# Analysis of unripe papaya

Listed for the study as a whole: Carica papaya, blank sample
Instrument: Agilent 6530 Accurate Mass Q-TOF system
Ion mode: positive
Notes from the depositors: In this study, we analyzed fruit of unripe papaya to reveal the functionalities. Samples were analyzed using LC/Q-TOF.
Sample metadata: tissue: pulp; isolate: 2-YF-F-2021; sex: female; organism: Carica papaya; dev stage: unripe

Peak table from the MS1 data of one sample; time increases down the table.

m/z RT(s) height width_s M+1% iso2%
182.975 5 2.1e3 4 - -
198.942 8 1.5e3 1 - -
130.967 9 1.7e3 2 - -
144.984 9 1.4e3 5 - -
130.964 9 1.8e3 9 - -
142.961 13 1.4e3 3 - -
128.949 15 1.4e3 2 - -
182.978 16 2.3e3 14 - -
130.964 18 1.8e3 9 - -
122.967 19 3.6e3 2 - -
223.991 19 1.8e3 8 - -
140.952 20 2.6e3 4 - -
121.051 20 5.3e3 1 - -
143.000 23 3.1e3 3 - -
143.002 25 2.9e3 4 - -
130.965 27 1.7e3 5 - -
128.024 28 1.4e3 11 - -
922.010 30 4.8e3 1 20 -
158.002 30 4.0e3 51 - -
140.954 31 2.9e3 6 - -
168.051 31 2.8e3 3 - -
223.989 32 2.1e3 19 - -
144.982 32 1.5e3 14 - -
149.953 32 2.7e3 17 - -
121.051 33 1.5e3 9 - -
151.035 33 5.1e3 36 - -
182.979 33 2.4e3 6 - -
149.955 35 2.2e3 3 - -
151.950 35 1.8e3 53 - -
143.004 35 2.5e3 2 - -
143.000 36 2.6e3 10 - -
182.977 37 2.5e3 2 - -
140.952 37 2.8e3 2 - -
140.954 39 2.8e3 21 - -
154.967 39 1.5e3 12 - -
182.980 39 2.1e3 4 - -
122.964 41 4.2e3 90 - -
143.001 41 3.0e3 47 - -
182.975 42 2.0e3 2 - -
111.012 42 2.1e3 6 - -
255.939 42 1.9e3 12 - -
182.981 43 2.1e3 2 - -
128.953 43 1.4e3 9 - -
182.978 44 2.4e3 4 - -
168.050 45 3.2e3 15 - -
149.954 46 2.4e3 4 - -
182.981 48 2.3e3 1 - -
223.987 49 1.7e3 1 - -
96.962 49 1.7e3 25 - -
182.976 50 2.5e3 1 - -
121.051 50 4.8e3 1 - -
415.041 50 1.4e3 1 - -
175.976 51 1.4e3 12 - -
182.979 53 2.4e3 11 - -
154.969 53 1.5e3 6 - -
125.986 55 4.1e3 35 - -
111.010 55 2.3e3 34 - -
255.939 55 1.9e3 10 - -
128.952 55 1.6e3 14 - -
182.981 56 2.1e3 2 - -
223.990 57 1.9e3 16 - -
130.966 59 2.6e3 58 - -
128.024 62 1.6e3 6 - -
151.951 62 1.6e3 2 - -
255.941 62 1.6e3 4 - -
151.949 66 1.7e3 25 - -
182.976 66 1.6e3 3 - -
128.951 67 1.7e3 4 - -
182.973 69 2.0e3 2 - -
121.051 69 2.8e3 1 - -
255.938 70 1.4e3 5 - -
182.977 70 1.9e3 4 - -
96.961 70 1.8e3 11 - -
168.050 70 3.3e3 31 - -
223.989 71 1.8e3 7 - -
128.954 71 1.5e3 4 - -
182.975 74 2.1e3 4 - -
223.988 78 1.7e3 10 - -
151.035 79 4.9e3 6 - -
96.962 79 1.7e3 10 - -
127.024 79 4.8e3 13 - -
168.050 79 3.1e3 6 - -
158.001 81 3.2e3 7 - -
128.952 83 1.7e3 13 - -
149.953 83 3.1e3 61 - -
151.951 84 1.5e3 12 - -
125.985 85 3.9e3 1 - -
182.975 85 1.7e3 1 - -
182.979 87 1.9e3 1 - -
158.002 89 3.0e3 4 - -
182.976 89 1.7e3 3 - -
128.954 89 1.5e3 5 - -
140.954 90 1.8e3 7 - -
130.967 90 2.4e3 3 - -
158.001 91 2.8e3 5 - -
470.272 91 1.7e3 3 - -
96.961 92 2.0e3 11 - -
470.268 93 2.1e3 3 - -
308.219 93 5.1e3 7 - -
130.969 93 1.6e3 1 - -
185.964 94 1.5e3 1 - -
140.961 95 1.6e3 1 - -
252.163 95 1.8e3 3 - -
88.952 96 1.7e3 6 - -
423.955 96 3.1e3 4 - -
270.024 96 1.8e3 2 - -
269.947 96 4.2e3 3 - -
337.964 96 2.1e3 2 - -
638.877 96 1.7e3 1 - -
270.945 97 4.5e3 3 - -
114.987 97 3.7e3 4 - -
353.942 97 2.5e3 2 - -
113.010 97 2.1e3 7 - -
442.960 97 2.0e3 3 - -
258.979 97 2.0e3 4 - -
230.887 97 2.0e3 1 - -
115.020 97 1.8e3 6 - -
654.858 97 1.5e3 2 - -
285.027 97 1.4e3 3 - -
283.030 97 5.2e3 3 - -
299.043 97 3.3e3 4 - -
440.966 97 2.7e3 5 - -
386.924 97 2.6e3 6 - -
425.951 97 2.5e3 5 - -
640.878 97 2.2e3 4 - -
370.958 97 2.2e3 6 - -
540.878 97 2.0e3 2 - -
140.964 97 1.9e3 3 - -
514.881 97 1.8e3 2 - -
296.942 97 4.9e3 4 - -
167.013 97 4.3e3 7 - -
400.904 97 4.1e3 5 - -
383.928 97 4.0e3 4 - -
410.924 97 3.2e3 4 - -
187.065 97 2.5e3 5 - -
156.050 97 2.5e3 6 - -
201.041 97 2.4e3 8 - -
129.979 97 2.4e3 8 - -
641.877 97 1.8e3 4 - -
441.968 97 1.8e3 4 - -
229.001 97 1.4e3 3 - -
67.021 97 3.9e3 8 - -
138.972 97 3.3e3 5 - -
385.922 97 3.0e3 5 - -
298.939 97 2.3e3 4 - -
257.937 97 2.1e3 8 - -
639.880 97 2.0e3 5 - -
542.877 97 2.0e3 4 - -
336.922 97 1.7e3 6 - -
513.889 97 1.6e3 5 - -
130.021 97 1.4e3 5 - -
283.033 98 5.3e3 3 - -
68.017 98 4.0e3 8 - -
399.909 98 2.9e3 5 - -
512.892 98 2.4e3 2 - -
244.001 98 2.2e3 6 - -
263.936 98 2.0e3 4 - -
222.943 98 2.0e3 3 - -
265.931 98 1.6e3 6 - -
642.872 98 1.6e3 4 - -
284.028 98 4.6e3 4 - -
70.981 98 4.3e3 6 - -
272.953 98 4.1e3 6 - -
442.877 98 4.0e3 5 37 45
413.211 98 3.9e3 8 - -
114.988 98 3.7e3 5 - -
269.951 98 3.7e3 3 - -
108.962 98 2.5e3 5 - -
514.888 98 1.8e3 2 - -
268.015 98 1.8e3 6 - -
270.032 98 1.8e3 2 - -
498.906 98 1.6e3 5 - -
656.854 98 1.6e3 3 - -
401.906 98 1.5e3 2 - -
496.910 98 1.4e3 3 - -
541.879 98 1.4e3 5 - -
922.010 98 4.6e3 1 25 -
270.947 98 4.1e3 4 - -
69.984 98 3.3e3 7 - -
227.985 98 3.2e3 5 - -
252.161 98 2.6e3 6 27 -
556.873 98 1.9e3 3 - -
524.906 98 1.5e3 4 - -
426.905 98 4.7e3 5 - -
83.035 98 4.4e3 7 - -
353.946 98 2.4e3 2 - -
252.166 98 2.1e3 3 - -
542.883 98 1.8e3 2 - -
328.898 99 3.8e3 2 32 30
344.873 99 1.5e3 7 - -
139.970 99 1.4e3 4 - -
140.967 99 2.0e3 2 - -
293.185 100 2.9e3 3 - -
187.068 100 2.2e3 2 - -
293.181 100 3.0e3 6 - -
151.950 100 1.7e3 2 - -
130.966 101 1.9e3 7 - -
922.010 102 3.6e3 2 29 -
188.175 102 3.6e3 6 - -
151.949 102 1.8e3 4 - -
153.951 102 1.5e3 5 - -
140.954 102 2.3e3 1 - -
96.960 102 1.4e3 4 - -
295.151 102 1.9e3 4 - -
158.003 103 2.1e3 6 - -
246.098 103 3.1e3 2 27 -
264.107 103 3.0e3 3 - -
145.144 103 2.5e3 6 - -
350.229 103 2.1e3 4 - -
310.166 103 2.7e3 4 - -
308.213 103 2.0e3 2 - -
133.098 103 1.5e3 4 - -
246.096 104 3.4e3 3 24 -
291.155 104 3.0e3 4 - -
158.001 104 2.3e3 2 - -
116.071 104 2.3e3 4 - -
218.104 104 2.3e3 4 - -
140.956 104 1.4e3 3 - -
128.952 104 1.4e3 5 - -
351.212 104 4.5e3 7 19 -
300.119 104 3.0e3 3 - -
304.151 104 2.7e3 3 - -
110.070 104 2.2e3 1 - -
215.097 104 2.1e3 2 - -
308.217 104 1.9e3 1 - -
319.156 104 2.3e3 5 - -
342.138 104 1.5e3 2 - -
162.075 105 1.6e3 4 - -
347.119 105 2.7e3 3 - -
356.082 105 1.6e3 4 - -
227.114 106 4.7e3 5 - -
404.828 106 2.4e3 2 - -
223.023 106 3.0e3 3 - -
140.010 106 2.7e3 6 - -
375.125 106 2.2e3 6 - -
352.814 106 3.0e3 4 - -
236.904 106 2.7e3 3 - -
375.126 106 2.6e3 2 - -
572.747 106 2.1e3 3 - -
413.080 106 1.4e3 5 - -
488.787 107 3.8e3 4 - -
418.950 107 3.2e3 3 - -
442.792 107 4.9e3 3 - -
336.949 107 2.7e3 1 - -
778.639 107 2.0e3 3 - -
461.766 107 1.5e3 3 - -
520.734 107 1.5e3 3 - -
965.536 107 1.9e3 1 - -
311.075 107 1.6e3 4 - -
696.674 107 1.6e3 3 - -
334.990 108 2.8e3 4 - -
694.677 108 2.4e3 3 - -
444.793 108 2.1e3 3 - -
922.556 108 1.9e3 1 - -
190.911 108 1.8e3 4 - -
656.708 108 1.7e3 3 - -
253.027 108 1.7e3 3 - -
946.569 108 1.5e3 3 - -
294.842 108 4.6e3 3 - -
962.537 108 4.3e3 3 51 -
610.716 108 3.5e3 4 - -
630.687 108 3.1e3 2 - -
1132.463 108 2.8e3 2 - -
358.832 108 2.8e3 3 - -
882.570 108 2.5e3 2 - -
921.565 108 2.2e3 2 - -
837.601 108 2.1e3 2 - -
1130.467 108 2.0e3 3 64 -
862.599 108 1.8e3 3 - -
276.869 108 1.8e3 3 - -
1005.525 108 1.8e3 2 - -
1300.394 108 1.5e3 2 - -
502.911 108 1.5e3 4 - -
920.561 108 1.4e3 2 - -
462.763 108 4.1e3 3 - -
374.895 108 3.2e3 1 - -
1046.499 108 2.4e3 3 63 -
612.714 108 1.6e3 3 - -
210.880 108 1.4e3 3 - -
712.724 109 5.0e3 1 - -
632.770 109 2.6e3 3 - -
528.838 109 1.8e3 2 - -
218.042 109 1.7e3 3 - -
614.799 109 1.4e3 1 - -
374.901 109 3.0e3 1 - -
622.904 109 2.6e3 2 25 44
612.800 109 2.5e3 2 - -
571.753 109 2.2e3 2 - -
706.866 109 2.1e3 2 - -
538.945 110 4.7e3 2 18 -
319.871 110 2.2e3 2 - -
444.880 110 1.8e3 2 - -
360.918 110 1.8e3 3 - -
790.823 110 1.4e3 2 - -
406.908 110 1.4e3 3 - -
151.950 110 3.3e3 2 - -
708.949 110 2.4e3 2 - -
259.985 110 2.1e3 3 - -
390.911 110 2.0e3 2 - -
306.947 110 1.5e3 1 - -
266.154 110 1.5e3 2 - -
389.166 110 1.4e3 2 - -
314.003 110 3.4e3 2 - -
192.997 110 3.1e3 2 - -
624.987 110 3.0e3 2 - -
181.960 110 2.0e3 2 - -
336.947 110 4.3e3 3 - -
464.938 110 3.7e3 2 - -
212.843 110 2.5e3 4 - -
794.996 110 2.0e3 1 - -
351.967 110 1.8e3 1 - -
259.982 110 1.4e3 2 - -
551.080 110 1.4e3 1 - -
550.987 111 4.7e3 1 - -
881.045 111 2.6e3 1 - -
484.010 111 2.5e3 2 - -
506.955 111 2.5e3 2 - -
720.993 111 2.4e3 1 - -
363.005 111 2.4e3 2 - -
563.003 111 2.4e3 1 - -
383.078 111 2.2e3 2 - -
382.078 111 1.7e3 1 - -
719.996 111 1.6e3 1 - -
695.065 111 1.6e3 1 - -
676.968 111 1.4e3 2 - -
555.049 111 2.3e3 2 - -
325.038 111 2.2e3 2 33 44
341.021 111 2.0e3 2 - -
355.046 111 1.8e3 3 - -
172.017 111 3.6e3 3 - -
703.081 111 3.3e3 2 - -
385.041 111 2.4e3 2 - -
289.077 111 2.3e3 3 - -
392.035 111 1.9e3 1 - -
174.889 111 1.6e3 2 - -
155.041 111 2.9e3 3 - -
187.029 111 2.5e3 2 - -
167.021 111 2.4e3 1 - -
631.051 111 2.1e3 1 - -
487.088 111 1.7e3 1 - -
665.124 112 4.6e3 2 - -
455.113 112 4.2e3 3 20 -
631.141 112 3.5e3 5 - -
303.062 112 3.3e3 4 - -
306.061 112 3.0e3 3 - -
176.119 112 2.1e3 4 - -
468.992 112 1.9e3 4 - -
168.050 112 1.7e3 2 - -
317.089 112 4.7e3 5 - -
419.134 112 4.3e3 4 - -
465.113 112 3.6e3 4 - -
162.074 112 2.2e3 7 - -
337.087 112 1.5e3 1 - -
649.140 112 1.4e3 2 45 -
351.197 112 1.4e3 2 - -
466.197 112 2.1e3 2 - -
435.113 112 1.9e3 2 - -
115.049 112 1.4e3 4 - -
342.136 112 4.8e3 2 - -
319.034 112 4.0e3 4 - -
318.125 112 2.7e3 2 - -
516.130 112 2.4e3 3 25 -
288.084 113 2.1e3 4 - -
547.105 113 1.4e3 4 - -
481.083 113 4.4e3 5 - -
202.071 113 4.3e3 6 - -
643.134 113 4.0e3 2 34 -
905.291 113 2.0e3 3 - -
500.149 113 1.8e3 4 - -
98.024 113 1.5e3 5 - -
723.224 113 1.4e3 2 - -
70.030 113 2.4e3 5 - -
627.165 113 2.0e3 2 - -
457.159 113 1.4e3 2 - -
125.001 113 1.4e3 5 - -
451.127 114 2.4e3 3 - -
154.049 114 1.9e3 4 - -
642.132 114 1.8e3 4 - -
367.042 114 1.4e3 4 - -
726.242 114 2.3e3 5 - -
256.091 114 2.1e3 2 - -
163.063 114 2.7e3 1 - -
101.071 114 2.4e3 6 - -
166.057 114 2.2e3 2 - -
478.180 114 1.5e3 4 - -
185.076 114 4.3e3 3 - -
241.082 114 3.7e3 3 - -
317.094 114 2.9e3 2 - -
455.119 114 1.7e3 1 - -
76.040 114 1.6e3 6 - -
186.074 115 1.8e3 3 - -
336.089 115 1.7e3 3 - -
197.092 115 1.7e3 4 - -
232.083 115 1.5e3 6 - -
215.100 115 1.5e3 3 - -
242.067 115 2.7e3 8 - -
172.061 115 1.7e3 5 - -
212.080 115 3.0e3 2 - -
231.099 115 2.8e3 2 - -
213.087 115 1.5e3 3 - -
